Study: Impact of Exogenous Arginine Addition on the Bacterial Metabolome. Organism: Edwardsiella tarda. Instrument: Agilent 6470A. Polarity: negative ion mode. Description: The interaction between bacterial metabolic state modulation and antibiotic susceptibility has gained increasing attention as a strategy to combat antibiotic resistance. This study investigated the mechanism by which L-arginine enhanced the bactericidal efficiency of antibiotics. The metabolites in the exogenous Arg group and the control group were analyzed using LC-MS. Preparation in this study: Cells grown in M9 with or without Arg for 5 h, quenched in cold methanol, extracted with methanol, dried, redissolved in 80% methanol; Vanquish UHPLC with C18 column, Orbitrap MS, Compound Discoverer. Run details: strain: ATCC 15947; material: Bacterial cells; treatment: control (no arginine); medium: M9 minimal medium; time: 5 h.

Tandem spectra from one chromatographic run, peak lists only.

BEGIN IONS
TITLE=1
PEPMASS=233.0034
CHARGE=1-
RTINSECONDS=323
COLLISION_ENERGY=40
116.995 111
128.995 49
144.990 121
164.927 54
164.996 120
172.985 94
192.991 179
212.997 287
218.039 291
233.004 999
END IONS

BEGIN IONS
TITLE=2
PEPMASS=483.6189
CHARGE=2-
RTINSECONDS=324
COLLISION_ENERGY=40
78.958 723
96.968 229
110.035 669
111.019 261
127.050 154
130.087 355
134.046 999
211.000 153
220.526 379
483.620 632
END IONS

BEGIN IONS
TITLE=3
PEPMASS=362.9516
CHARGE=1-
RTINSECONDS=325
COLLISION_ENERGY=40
136.075 195
138.054 402
227.082 165
242.106 140
257.129 999
270.923 236
344.941 326
345.107 220
346.921 292
362.951 310
END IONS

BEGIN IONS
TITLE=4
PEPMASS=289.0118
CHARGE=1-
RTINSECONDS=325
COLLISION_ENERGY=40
111.005 431
116.994 462
128.996 863
137.001 372
164.995 715
185.002 605
205.009 373
220.843 706
225.016 679
289.016 999
END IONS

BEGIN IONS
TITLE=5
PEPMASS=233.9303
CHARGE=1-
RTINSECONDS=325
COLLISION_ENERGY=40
85.929 413
87.008 269
99.925 388
100.952 520
101.924 999
144.942 355
151.000 542
166.992 361
214.994 444
224.823 396
END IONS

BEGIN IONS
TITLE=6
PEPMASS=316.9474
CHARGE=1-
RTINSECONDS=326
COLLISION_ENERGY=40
112.984 999
128.995 193
149.001 186
169.007 270
172.985 147
192.991 249
212.997 260
214.993 132
219.024 314
284.975 164
END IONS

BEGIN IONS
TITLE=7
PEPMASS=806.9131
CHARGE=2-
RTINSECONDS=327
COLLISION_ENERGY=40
127.050 167
153.029 116
184.072 119
451.219 249
484.231 74
526.252 171
797.906 999
798.407 535
798.903 92
806.912 883
END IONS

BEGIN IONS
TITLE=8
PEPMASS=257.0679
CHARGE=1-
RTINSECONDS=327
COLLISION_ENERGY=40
102.999 55
104.995 67
128.995 67
132.990 65
152.996 114
173.002 87
193.009 123
213.015 63
214.062 321
257.068 999
END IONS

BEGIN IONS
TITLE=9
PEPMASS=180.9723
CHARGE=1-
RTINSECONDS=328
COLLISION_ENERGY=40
68.994 102
92.919 91
92.993 210
94.993 167
112.984 999
117.014 94
132.989 260
136.982 321
160.985 222
180.972 93
END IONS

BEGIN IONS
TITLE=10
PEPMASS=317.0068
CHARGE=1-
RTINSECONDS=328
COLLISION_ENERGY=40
112.984 999
128.995 224
149.001 231
169.008 403
172.984 211
192.991 359
212.998 411
219.014 343
284.973 290
317.008 307
END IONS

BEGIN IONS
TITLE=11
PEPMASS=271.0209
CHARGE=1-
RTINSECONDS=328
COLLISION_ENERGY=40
92.994 863
111.005 665
116.994 722
147.005 999
167.012 658
182.987 589
183.912 639
207.025 692
230.988 583
271.022 907
END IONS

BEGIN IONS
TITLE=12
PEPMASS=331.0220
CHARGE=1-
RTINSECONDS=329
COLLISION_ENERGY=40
128.995 550
138.999 428
143.011 562
163.017 425
166.994 440
187.000 999
206.986 408
224.813 533
263.141 420
331.020 758
END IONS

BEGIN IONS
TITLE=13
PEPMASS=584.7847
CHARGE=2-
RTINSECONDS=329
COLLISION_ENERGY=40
88.039 178
95.024 47
96.008 42
127.050 57
130.061 53
222.124 42
258.121 71
311.173 48
495.293 48
584.784 999
END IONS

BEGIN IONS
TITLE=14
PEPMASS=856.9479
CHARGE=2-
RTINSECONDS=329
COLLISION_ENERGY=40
151.087 183
195.077 191
565.299 412
590.295 189
607.321 999
838.444 527
839.436 197
847.441 517
847.941 411
856.945 438
END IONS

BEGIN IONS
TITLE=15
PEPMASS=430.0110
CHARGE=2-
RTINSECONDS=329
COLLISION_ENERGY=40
78.958 999
130.086 39
221.208 37
230.856 44
781.068 64
END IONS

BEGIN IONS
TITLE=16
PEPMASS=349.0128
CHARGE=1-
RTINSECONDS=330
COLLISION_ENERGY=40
128.995 482
156.990 453
161.001 749
181.007 566
201.014 380
204.990 531
224.997 545
246.999 354
265.013 341
349.015 999
END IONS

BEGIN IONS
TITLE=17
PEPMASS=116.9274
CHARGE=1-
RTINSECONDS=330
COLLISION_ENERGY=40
99.925 174
100.925 19
116.928 999
END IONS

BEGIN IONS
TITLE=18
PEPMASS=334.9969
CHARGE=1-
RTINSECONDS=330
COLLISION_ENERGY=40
116.994 798
166.992 999
182.987 596
186.998 917
207.005 527
210.982 479
230.988 741
232.983 381
271.001 326
334.998 573
END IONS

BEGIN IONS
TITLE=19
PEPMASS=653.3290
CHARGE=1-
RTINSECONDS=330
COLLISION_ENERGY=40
167.043 183
220.159 81
220.185 213
223.108 57
224.139 51
235.104 62
241.167 201
263.101 180
637.842 53
653.330 999
END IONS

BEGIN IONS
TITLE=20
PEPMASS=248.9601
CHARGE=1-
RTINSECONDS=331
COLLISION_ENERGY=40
112.984 999
116.994 216
118.994 91
128.996 92
164.996 169
180.991 123
181.048 259
188.996 96
218.180 241
228.988 133
END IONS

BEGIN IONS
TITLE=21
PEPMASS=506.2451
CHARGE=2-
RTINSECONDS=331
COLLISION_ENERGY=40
88.039 354
130.086 554
131.090 190
233.137 179
390.204 153
391.206 694
451.220 291
497.741 999
498.243 252
526.251 226
END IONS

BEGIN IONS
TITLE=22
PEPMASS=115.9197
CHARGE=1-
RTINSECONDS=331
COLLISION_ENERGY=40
99.925 496
115.920 999
END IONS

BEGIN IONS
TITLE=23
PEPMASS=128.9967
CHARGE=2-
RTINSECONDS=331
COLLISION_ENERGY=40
51.542 151
57.614 155
58.993 167
68.994 151
85.028 189
101.060 352
113.925 448
128.996 628
218.608 297
218.634 999
END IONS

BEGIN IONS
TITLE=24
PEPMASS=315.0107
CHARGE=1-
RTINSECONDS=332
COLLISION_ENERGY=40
116.927 537
116.994 970
171.005 663
182.987 559
191.012 585
210.982 515
212.997 474
230.989 506
243.113 512
315.014 999
END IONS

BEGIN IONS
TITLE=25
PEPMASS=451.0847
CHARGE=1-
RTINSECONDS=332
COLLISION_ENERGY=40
78.958 83
100.932 246
115.919 999
129.054 196
130.943 615
168.102 85
186.112 71
196.037 74
383.159 113
405.143 64
END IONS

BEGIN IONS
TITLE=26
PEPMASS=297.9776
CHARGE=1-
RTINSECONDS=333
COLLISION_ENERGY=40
103.919 80
121.028 999
136.039 65
175.000 68
195.007 47
208.954 144
209.961 177
241.073 171
256.059 129
271.083 102
END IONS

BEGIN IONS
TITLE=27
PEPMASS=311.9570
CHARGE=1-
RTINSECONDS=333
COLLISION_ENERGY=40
87.924 119
102.947 999
121.028 988
130.086 116
146.937 812
178.979 133
190.928 591
208.954 208
209.961 303
244.028 117
END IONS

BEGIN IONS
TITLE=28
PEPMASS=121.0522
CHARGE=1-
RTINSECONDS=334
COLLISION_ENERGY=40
93.033 495
108.020 799
121.051 999
END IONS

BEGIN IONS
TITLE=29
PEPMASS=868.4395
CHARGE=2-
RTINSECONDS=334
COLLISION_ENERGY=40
127.050 117
128.034 177
166.061 111
184.072 187
272.136 116
718.415 111
859.433 361
859.932 311
860.429 121
868.439 999
END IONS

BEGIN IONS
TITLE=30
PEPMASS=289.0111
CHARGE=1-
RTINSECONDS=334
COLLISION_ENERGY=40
92.995 418
116.994 627
128.995 723
135.005 343
144.990 340
164.996 664
185.003 513
205.010 407
225.011 779
289.014 999
END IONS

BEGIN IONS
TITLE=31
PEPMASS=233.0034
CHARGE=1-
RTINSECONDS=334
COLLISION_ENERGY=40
116.994 217
121.028 408
144.989 108
164.996 126
165.018 377
172.985 105
192.991 188
212.997 379
218.180 126
233.004 999
END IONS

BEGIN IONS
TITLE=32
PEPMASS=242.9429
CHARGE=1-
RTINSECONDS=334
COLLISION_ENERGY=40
116.995 192
118.965 155
121.028 417
128.995 796
146.960 761
174.955 999
194.986 156
198.999 140
220.180 158
222.981 209
END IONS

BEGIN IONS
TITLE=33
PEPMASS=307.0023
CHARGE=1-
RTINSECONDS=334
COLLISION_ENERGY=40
92.995 419
102.956 498
116.994 707
128.996 422
182.987 629
202.994 518
217.890 449
217.916 874
243.007 510
307.004 999
END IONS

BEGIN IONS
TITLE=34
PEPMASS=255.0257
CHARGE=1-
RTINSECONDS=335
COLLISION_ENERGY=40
92.994 79
104.994 117
142.991 133
151.017 75
170.987 237
184.050 88
190.993 82
194.987 82
212.046 999
214.994 72
END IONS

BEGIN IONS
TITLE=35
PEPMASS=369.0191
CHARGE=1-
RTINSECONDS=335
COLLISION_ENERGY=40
78.958 176
167.031 104
171.102 920
172.105 999
178.992 145
196.038 96
206.987 101
216.990 157
244.984 105
264.991 109
END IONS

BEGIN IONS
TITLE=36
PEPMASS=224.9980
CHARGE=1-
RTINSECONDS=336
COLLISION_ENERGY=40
74.989 84
92.994 103
128.995 87
140.995 79
150.987 67
156.990 54
176.996 69
204.991 124
208.976 999
209.975 53
END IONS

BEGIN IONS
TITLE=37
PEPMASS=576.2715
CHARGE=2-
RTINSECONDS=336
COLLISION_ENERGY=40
88.039 160
127.050 65
219.372 45
223.082 44
241.094 98
311.171 48
495.294 30
530.220 57
561.263 36
576.271 999
END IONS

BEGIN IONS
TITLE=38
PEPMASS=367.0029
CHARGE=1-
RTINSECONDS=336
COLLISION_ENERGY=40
78.958 114
126.996 133
128.995 45
140.011 40
171.102 999
178.992 93
194.988 54
196.037 70
198.998 92
367.002 84
END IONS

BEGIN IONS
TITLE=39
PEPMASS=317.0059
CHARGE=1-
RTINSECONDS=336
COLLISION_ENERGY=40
112.984 999
116.994 239
128.995 307
144.989 212
149.001 284
164.996 307
169.007 401
192.991 421
212.997 468
284.973 246
END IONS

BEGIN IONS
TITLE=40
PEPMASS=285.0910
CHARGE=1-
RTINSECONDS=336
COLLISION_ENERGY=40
112.039 999
116.994 136
132.989 184
177.102 181
180.991 203
195.113 895
198.066 252
216.989 137
241.073 558
285.094 315
END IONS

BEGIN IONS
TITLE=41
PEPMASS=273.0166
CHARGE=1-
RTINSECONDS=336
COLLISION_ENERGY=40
92.994 999
128.995 399
142.991 373
149.001 494
169.007 778
189.014 414
208.984 559
228.990 244
232.982 477
273.018 527
END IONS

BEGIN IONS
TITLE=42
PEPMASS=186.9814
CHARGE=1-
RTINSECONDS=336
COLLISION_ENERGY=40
92.994 999
116.994 305
120.989 102
125.096 115
126.099 230
129.054 492
147.005 129
158.986 634
166.992 311
186.981 309
END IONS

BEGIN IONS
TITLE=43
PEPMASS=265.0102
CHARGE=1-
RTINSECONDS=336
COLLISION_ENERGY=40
129.054 999
156.990 171
176.996 210
178.992 148
197.042 515
204.991 329
216.989 348
224.998 306
244.979 287
245.009 242
END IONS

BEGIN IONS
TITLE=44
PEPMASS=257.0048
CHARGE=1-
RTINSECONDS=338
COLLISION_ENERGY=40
102.999 510
116.927 211
143.011 199
152.996 263
173.002 198
188.997 161
208.976 463
225.007 999
236.998 168
257.006 548
END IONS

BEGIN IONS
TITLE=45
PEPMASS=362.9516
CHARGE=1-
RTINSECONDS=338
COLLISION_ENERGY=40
74.989 100
155.010 111
199.000 111
219.008 107
270.922 614
272.902 151
344.940 898
345.940 129
346.920 941
362.952 999
END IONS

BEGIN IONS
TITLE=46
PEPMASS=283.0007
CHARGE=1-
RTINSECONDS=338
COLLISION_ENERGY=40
128.995 168
159.005 228
166.992 157
179.011 247
194.987 258
222.981 270
242.986 203
262.993 252
265.073 325
283.001 999
END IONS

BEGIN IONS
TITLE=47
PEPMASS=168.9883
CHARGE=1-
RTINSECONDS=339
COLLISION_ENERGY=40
68.995 29
92.994 135
109.028 28
120.989 67
128.994 269
140.996 50
148.985 67
149.001 122
150.988 25
168.989 999
END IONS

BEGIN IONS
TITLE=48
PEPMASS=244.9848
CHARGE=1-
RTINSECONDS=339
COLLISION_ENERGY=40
128.995 408
156.990 337
176.996 420
180.989 926
184.985 245
204.991 530
216.989 289
220.014 220
224.996 466
244.985 999
END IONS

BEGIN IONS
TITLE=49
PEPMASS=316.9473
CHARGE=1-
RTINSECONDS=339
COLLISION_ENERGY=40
112.984 999
116.994 203
128.994 168
149.001 172
164.996 260
169.007 282
192.991 291
212.997 255
232.981 162
284.974 164
END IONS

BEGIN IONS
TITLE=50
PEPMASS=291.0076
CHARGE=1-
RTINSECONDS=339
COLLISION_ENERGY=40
116.995 417
139.001 150
166.992 541
186.998 999
204.989 269
207.005 419
227.014 173
230.985 169
250.995 282
270.982 234
END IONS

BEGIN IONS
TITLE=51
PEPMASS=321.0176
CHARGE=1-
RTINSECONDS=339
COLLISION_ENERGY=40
92.995 398
116.927 999
128.995 521
156.990 435
166.993 372
176.996 593
197.003 764
216.990 484
219.222 742
321.015 990
END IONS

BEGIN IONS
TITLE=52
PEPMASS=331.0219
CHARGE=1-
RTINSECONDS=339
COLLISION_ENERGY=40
143.010 527
159.005 442
163.016 656
178.991 582
187.000 827
206.986 620
207.007 999
226.993 489
227.014 594
316.882 473
END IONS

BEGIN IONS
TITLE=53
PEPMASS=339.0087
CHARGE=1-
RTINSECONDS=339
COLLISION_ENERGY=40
78.958 59
110.984 45
128.995 33
167.011 55
171.102 999
214.993 44
339.010 36
END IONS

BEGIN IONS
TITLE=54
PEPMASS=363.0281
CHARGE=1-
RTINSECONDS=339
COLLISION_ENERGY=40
155.011 156
175.017 173
199.000 245
219.007 167
219.843 279
270.922 681
272.901 180
344.940 999
346.919 811
363.033 238
END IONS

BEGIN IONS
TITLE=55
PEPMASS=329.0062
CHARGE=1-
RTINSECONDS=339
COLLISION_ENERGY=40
90.932 999
99.925 587
146.922 417
176.996 694
181.007 537
192.928 454
204.991 538
224.997 586
240.989 404
283.120 765
END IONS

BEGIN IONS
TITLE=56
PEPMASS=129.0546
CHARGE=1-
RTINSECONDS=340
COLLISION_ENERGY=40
58.993 118
61.987 157
68.994 113
85.028 73
95.912 49
98.938 84
99.925 77
101.060 62
113.925 397
129.054 999
END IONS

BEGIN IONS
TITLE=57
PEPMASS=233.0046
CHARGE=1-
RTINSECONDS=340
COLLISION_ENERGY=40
116.994 334
121.028 650
144.990 147
164.996 154
165.018 692
166.992 184
192.991 223
204.989 167
212.997 474
233.004 999
END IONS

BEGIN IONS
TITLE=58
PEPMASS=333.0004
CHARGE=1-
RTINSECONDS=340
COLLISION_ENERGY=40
68.995 399
116.994 636
140.994 526
161.001 522
181.008 413
182.986 671
188.996 999
209.003 938
229.010 901
333.003 784
END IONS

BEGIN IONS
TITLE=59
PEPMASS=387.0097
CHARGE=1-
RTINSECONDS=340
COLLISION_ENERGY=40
68.995 366
178.992 508
194.988 443
216.989 999
219.137 536
219.152 469
244.984 661
264.991 654
284.997 526
368.998 489
END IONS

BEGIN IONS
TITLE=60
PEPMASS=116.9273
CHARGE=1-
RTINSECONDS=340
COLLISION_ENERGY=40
99.925 176
100.925 19
116.928 999
END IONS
